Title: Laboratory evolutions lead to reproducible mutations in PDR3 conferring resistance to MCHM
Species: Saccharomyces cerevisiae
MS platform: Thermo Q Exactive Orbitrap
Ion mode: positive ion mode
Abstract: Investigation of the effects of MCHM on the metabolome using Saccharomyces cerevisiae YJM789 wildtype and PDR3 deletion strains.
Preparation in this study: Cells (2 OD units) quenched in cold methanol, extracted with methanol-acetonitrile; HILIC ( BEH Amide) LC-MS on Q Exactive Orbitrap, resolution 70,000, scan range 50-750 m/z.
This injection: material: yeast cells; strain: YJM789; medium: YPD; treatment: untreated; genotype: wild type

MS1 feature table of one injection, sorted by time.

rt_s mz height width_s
110 178.009 1.8e6 6
110 191.041 1.5e6 4
110 261.108 1.3e6 3
110 188.103 1.1e6 2
110 243.134 9.3e5 5
110 265.122 6.5e5 3
110 295.096 4.7e5 3
110 111.056 3.8e5 6
110 121.065 2.9e5 7
110 371.229 2.5e5 5
110 351.164 1.7e5 6
110 120.057 1.7e5 5
111 636.333 1.1e6 3
111 282.120 9.9e5 3
111 401.203 5.7e5 4
111 335.017 3.5e5 3
111 258.109 2.8e5 3
111 239.149 2.4e5 39
111 83.071 2.4e5 30
111 222.112 2.3e5 8
111 743.109 2.0e5 7
111 334.099 1.8e5 6
111 57.035 1.8e5 5
111 61.048 1.3e5 14
111 301.130 1.5e6 3
111 175.072 1.5e6 5
111 157.061 1.4e6 6
111 634.318 9.0e5 4
111 471.256 8.9e5 6
111 179.049 7.9e5 3
111 135.042 7.7e5 6
111 263.106 7.3e5 3
111 624.335 7.2e5 2
111 274.140 6.3e5 6
111 587.286 6.3e5 3
111 110.522 5.6e5 5
111 346.047 4.8e5 3
111 609.268 4.4e5 3
111 76.022 4.2e5 2
111 373.208 3.9e5 5
111 274.274 2.1e5 21
111 84.067 1.5e5 27
112 229.143 1.5e6 3
112 269.113 1.3e6 4
112 148.081 1.3e6 4
112 529.299 9.8e5 3
112 231.098 9.8e5 3
112 352.055 9.5e5 4
112 297.109 8.3e5 3
112 251.070 5.7e5 4
112 428.250 4.3e5 4
112 458.261 3.4e5 3
112 115.051 2.9e5 13
112 280.139 2.6e5 4
112 228.991 2.2e5 4
112 76.021 2.0e5 3
112 372.347 1.6e5 10
112 136.076 1.5e5 5
112 193.983 1.5e5 4
112 275.258 1.4e5 5
112 278.123 1.2e5 4
113 320.182 5.6e5 7
113 357.213 4.1e5 4
113 274.151 3.4e5 6
113 125.083 3.3e5 12
113 364.342 3.2e5 38
113 126.066 2.8e5 7
113 376.171 2.7e5 8
113 141.114 2.1e5 6
113 230.248 1.5e5 31
113 369.189 1.3e5 13
114 300.144 1.9e6 3
114 555.314 9.1e5 4
114 336.311 6.9e5 39
114 296.124 6.4e5 3
114 302.135 6.3e5 5
114 201.087 5.9e5 4
114 337.185 5.7e5 3
114 375.188 5.5e5 5
114 274.103 4.0e5 4
114 362.192 3.9e5 6
114 390.187 3.9e5 2
114 380.337 3.6e5 39
114 83.072 3.4e5 11
114 80.050 2.8e5 148
114 442.229 2.6e5 6
114 374.203 1.7e5 9
114 185.984 1.4e5 6
114 445.229 1.3e5 3
114 201.991 1.1e5 5
115 203.103 1.8e6 4
115 112.051 1.6e6 4
115 255.109 1.3e6 3
115 600.336 1.2e6 3
115 133.061 1.1e6 2
115 303.167 9.7e5 11
115 317.182 9.0e5 6
115 493.239 8.1e5 6
115 353.122 7.8e5 4
115 348.177 7.0e5 10
115 202.130 6.6e5 3
115 256.070 5.6e5 3
115 260.135 4.1e5 3
115 286.140 2.8e5 3
115 357.188 2.6e5 3
115 395.156 2.5e5 5
115 318.166 2.1e5 6
115 75.101 1.2e5 18
115 138.995 1.1e5 6
115 188.035 1.7e6 3
115 169.059 1.6e6 3
115 148.074 1.4e6 3
115 266.075 1.0e6 3
115 149.027 1.0e6 2
115 183.113 8.3e5 3
115 191.041 8.0e5 3
115 150.014 7.9e5 3
115 107.047 7.5e5 4
115 446.224 5.0e5 3
115 249.098 3.3e5 4
115 242.022 2.9e5 3
115 89.043 2.7e5 8
115 743.138 2.5e5 7
115 90.092 2.3e5 8
115 281.080 2.2e5 3
115 339.164 1.5e5 3
116 262.140 1.5e6 5
116 229.119 1.2e6 3
116 75.056 7.4e5 3
116 608.302 7.4e5 3
116 172.072 6.8e5 3
116 333.177 5.0e5 6
116 590.125 3.6e5 3
116 386.203 2.1e5 6
116 311.146 1.8e5 6
116 419.213 1.8e5 5
116 143.082 1.7e5 4
116 337.314 1.5e5 37
116 251.186 1.3e5 6
116 283.152 1.2e5 6
116 63.045 1.1e5 6
117 327.167 1.3e6 4
117 322.143 7.3e5 4
117 357.177 7.3e5 4
117 289.151 6.6e5 5
117 373.172 5.3e5 5
117 469.241 4.7e5 4
117 70.066 3.9e5 10
117 148.097 3.1e5 5
117 368.145 2.7e5 6
117 408.368 1.9e5 39
117 144.102 1.8e5 8
117 397.220 1.3e5 4
117 525.304 1.1e5 4
118 134.058 1.7e6 4
118 251.114 1.6e6 3
118 381.175 1.3e6 3
118 260.124 1.2e6 3
118 187.108 1.1e6 3
118 372.188 1.1e6 4
118 320.146 9.9e5 4
118 278.658 9.5e5 3
118 334.161 6.8e5 6
118 284.085 5.5e5 3
118 499.117 3.9e5 3
118 70.029 3.1e5 5
118 228.007 2.9e5 5
118 705.354 2.3e5 5
118 86.061 1.8e5 30
119 215.127 1.9e6 3
119 365.106 1.1e6 4
119 240.052 1.0e6 3
119 464.217 1.0e6 3
119 155.082 9.5e5 3
119 391.183 6.2e5 4
119 219.539 5.6e5 3
119 367.159 5.4e5 3
119 452.212 4.6e5 3
119 360.150 4.3e5 3
119 405.198 3.2e5 5
119 377.203 2.5e5 4
119 300.201 1.8e5 16
119 547.198 1.4e5 3
119 83.039 1.4e5 12
119 389.203 1.4e5 4
119 393.179 1.7e6 5
119 304.162 1.3e6 3
119 527.283 1.1e6 4
119 531.278 1.0e6 3
119 432.209 6.5e5 5
119 150.076 6.0e5 4
119 528.279 5.5e5 4
119 550.260 5.2e5 2
119 683.373 5.1e5 5
119 444.245 4.6e5 4
119 242.150 4.4e5 4
119 551.244 3.6e5 2
119 331.209 3.5e5 5
119 415.162 3.1e5 3
119 58.066 2.8e5 6
119 549.265 2.6e5 4
119 356.076 1.0e5 12
120 296.066 1.7e6 4
120 499.251 1.4e6 3
120 238.045 8.2e5 3
120 537.195 7.5e5 4
120 270.106 7.5e5 4
120 125.000 5.1e5 5
120 259.108 5.0e5 5
120 574.130 4.9e5 3
120 177.032 4.5e5 6
120 198.053 4.3e5 2
120 521.234 4.2e5 3
120 184.074 4.1e5 5
120 64.527 2.1e5 5
120 215.103 1.7e5 6
120 285.070 1.3e5 6
120 128.107 1.2e5 35
121 465.207 1.2e6 4
121 742.410 1.2e6 3
121 347.193 1.1e6 4
121 227.064 8.7e5 3
121 170.045 8.2e5 3
121 206.080 3.6e5 2
121 197.545 2.8e5 3
121 60.082 2.4e5 23
121 319.285 2.3e5 39
121 362.156 2.1e5 9
121 457.241 1.7e5 9
122 198.085 1.6e6 3
122 450.199 1.3e6 3
122 276.156 1.2e6 3
122 445.241 1.0e6 3
122 644.326 9.6e5 3
122 400.219 8.9e5 6
122 735.331 7.6e5 6
122 514.262 7.5e5 4
122 169.097 6.4e5 4
122 536.245 5.7e5 3
122 501.268 5.4e5 4
122 515.247 3.0e5 4
122 113.071 2.8e5 5
122 132.035 1.6e5 16
122 292.151 1.4e5 6
123 267.109 1.4e6 6
123 275.135 9.3e5 3
123 544.202 3.9e5 2
123 231.098 2.9e5 5
123 418.193 2.5e5 7
123 114.517 2.0e5 49
123 282.119 1.7e5 4
123 100.076 1.7e5 14
123 419.177 1.6e5 4
123 141.114 1.4e5 18
123 158.154 1.1e5 27
123 585.288 1.5e6 3
123 298.101 9.2e5 3
123 519.206 8.5e5 3
123 677.324 8.5e5 3
123 328.174 7.5e5 4
123 377.149 7.3e5 3
123 223.075 6.8e5 4
123 673.352 6.6e5 3
123 402.199 5.4e5 4
123 510.218 5.3e5 4
123 230.114 4.5e5 4
123 416.178 3.5e5 3
123 570.288 3.2e5 2
123 331.191 2.8e5 60
123 416.214 2.6e5 6
123 469.241 1.7e5 3
123 431.214 1.4e5 7
124 519.242 1.8e6 4
124 495.218 8.7e5 3
124 293.148 3.2e5 3
124 287.135 1.6e5 5
124 185.984 1.4e5 26
124 122.082 1.4e5 7
124 311.147 1.1e5 21
125 319.162 1.7e6 3
125 318.130 1.4e6 4
125 306.130 9.4e5 10
125 310.114 9.1e5 6
125 361.172 7.6e5 6
125 556.273 7.3e5 3
125 173.056 5.2e5 4
125 347.156 4.4e5 8
125 245.077 2.5e5 4
125 726.378 2.3e5 3
125 343.173 2.1e5 3
125 188.067 1.7e5 4
125 127.051 1.5e5 6
125 381.188 1.1e5 15
125 367.172 9.3e4 9
126 252.108 1.7e6 5
126 431.225 1.5e6 3
126 388.183 1.4e6 4
126 584.305 1.3e6 3
126 234.098 7.5e5 4
126 606.286 5.7e5 3
126 365.113 5.4e5 3
126 592.784 3.9e5 3
126 558.289 2.7e5 5
126 268.176 2.4e5 57
126 260.053 2.2e5 7
126 283.152 1.1e5 22
126 523.325 8.2e4 13
127 359.156 1.5e6 3
127 376.183 1.3e6 3
127 501.231 6.2e5 3
127 331.162 3.5e5 12
127 550.119 2.7e5 4
127 312.230 1.0e5 6
127 437.194 9.7e4 12
127 180.087 1.7e6 5
127 506.192 8.1e5 3
127 306.094 7.1e5 6
127 249.072 6.3e5 4
127 496.265 4.3e5 4
127 642.310 3.5e5 4
127 305.146 3.4e5 4
127 254.114 2.8e5 3
127 335.074 1.5e5 3
127 183.966 8.0e4 9
128 315.167 1.2e6 3
128 487.252 1.0e6 3
128 145.061 1.0e6 4
128 204.123 8.2e5 3
128 164.075 7.7e5 3
128 299.172 7.2e5 3
128 223.075 6.4e5 3
128 487.215 6.2e5 6
128 294.112 4.5e5 6
128 333.141 3.7e5 5
128 404.178 3.6e5 3
128 278.135 3.4e5 5
128 377.167 3.0e5 3
128 217.082 2.9e5 4
128 710.347 2.1e5 3
128 387.187 2.0e5 4
128 334.125 1.9e5 3
128 420.259 9.9e4 22
129 712.363 1.9e6 3
129 531.242 1.6e6 4
129 602.279 1.3e6 5
129 603.282 1.2e6 4
129 705.321 1.2e6 3
129 400.194 9.9e5 3
129 285.167 7.9e5 3
129 734.345 7.7e5 3
129 358.172 3.9e5 4
129 375.151 2.8e5 3
129 373.172 2.1e5 5
129 345.141 1.6e5 5
129 360.188 1.6e5 11
129 205.018 8.7e4 5
130 248.124 1.8e6 4
130 164.092 1.3e6 3
130 579.245 1.3e6 3
130 385.170 7.1e5 4
130 625.263 6.9e5 5
130 315.077 4.3e5 5
130 302.144 3.4e5 4
130 129.055 3.1e5 4
130 641.326 2.8e5 2
130 476.199 2.1e5 3
130 356.685 2.1e5 4
130 629.147 1.4e5 3
130 612.074 9.9e4 4
131 613.295 1.6e6 3
131 266.124 1.3e6 3
131 238.092 1.1e6 6
131 414.199 1.0e6 4
131 220.082 9.5e5 6
131 187.072 7.7e5 3
131 226.080 5.7e5 3
131 319.125 5.0e5 6
131 635.276 4.7e5 3
131 524.776 4.6e5 5
131 113.518 3.8e5 30
131 391.284 2.3e5 63
131 250.093 1.5e5 5
131 541.262 1.4e5 3
131 256.091 1.1e5 9
131 126.055 8.9e4 22
131 347.315 8.5e4 17
131 600.781 1.1e6 4
131 511.252 6.6e5 5
131 297.117 4.7e5 2
131 313.661 3.5e5 3
131 353.157 3.1e5 4
131 377.131 2.7e5 6
131 395.168 2.4e5 4
131 251.186 1.4e5 28
131 281.161 1.2e5 3
131 249.091 1.2e5 4
131 462.220 8.1e4 4
132 372.188 1.2e6 4
132 257.161 8.9e5 3
132 391.146 6.6e5 4
